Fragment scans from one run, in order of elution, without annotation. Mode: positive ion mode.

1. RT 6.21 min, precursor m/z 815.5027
243.112|999,569.626|943,356.212|905,372.156|905,256.136|829,176.121|792,400.195|735,424.170|735,733.341|735,698.857|716

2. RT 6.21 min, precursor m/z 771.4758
771.481|999,419.159|180,412.281|166,769.968|156,246.897|153,327.932|153,393.210|153,244.131|142,761.383|142,371.168|128

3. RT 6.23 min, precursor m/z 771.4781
771.489|999,371.165|281,247.915|154,753.720|154,283.277|148,434.854|127,767.464|124,227.081|121,663.061|121,347.172|118

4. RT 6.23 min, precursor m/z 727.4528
727.457|999,371.168|301,637.452|144,510.348|141,640.003|136,171.060|111,451.225|111,538.781|111,527.869|109,649.960|109

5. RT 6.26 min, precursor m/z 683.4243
683.432|999,598.330|130,597.319|112,287.148|101,271.150|95,313.192|85,243.132|79,175.032|70,437.181|68,405.236|67

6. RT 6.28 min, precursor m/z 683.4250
683.432|999,383.144|125,291.887|96,200.104|95,224.909|90,214.869|83,434.911|83,483.210|80,132.990|78,184.102|73

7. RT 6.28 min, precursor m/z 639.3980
127.035|999,553.310|932,199.095|866,567.323|655,391.193|633,323.718|599,184.110|577,365.117|577,148.182|566,155.066|566

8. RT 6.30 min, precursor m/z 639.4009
639.410|999,271.158|150,429.112|105,553.284|102,494.940|94,266.889|89,214.111|85,111.044|84,199.096|84,215.079|82

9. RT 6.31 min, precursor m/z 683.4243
683.434|999,680.472|796,681.459|542,198.903|508,97.095|423,374.159|415,648.378|415,361.233|406,301.144|398,406.245|398

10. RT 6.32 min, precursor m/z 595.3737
509.274|999,347.167|758,111.041|631,243.125|574,469.229|489,244.128|482,155.070|475,271.162|467,510.267|432,127.040|404

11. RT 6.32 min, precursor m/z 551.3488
156.071|999,465.246|863,303.142|761,257.141|715,201.116|602,287.166|556,385.759|545,425.192|534,171.068|522,313.190|522

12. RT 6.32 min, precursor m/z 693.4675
287.183|999,538.402|841,587.194|777,371.175|666,226.119|618,301.133|587,357.069|587,358.161|571,433.845|539,454.787|539

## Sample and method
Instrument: maXis
Material: natural product library compound MLS000863647
Run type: standard
Method: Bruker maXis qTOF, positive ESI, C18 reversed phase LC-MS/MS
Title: NIH Natural Products Library
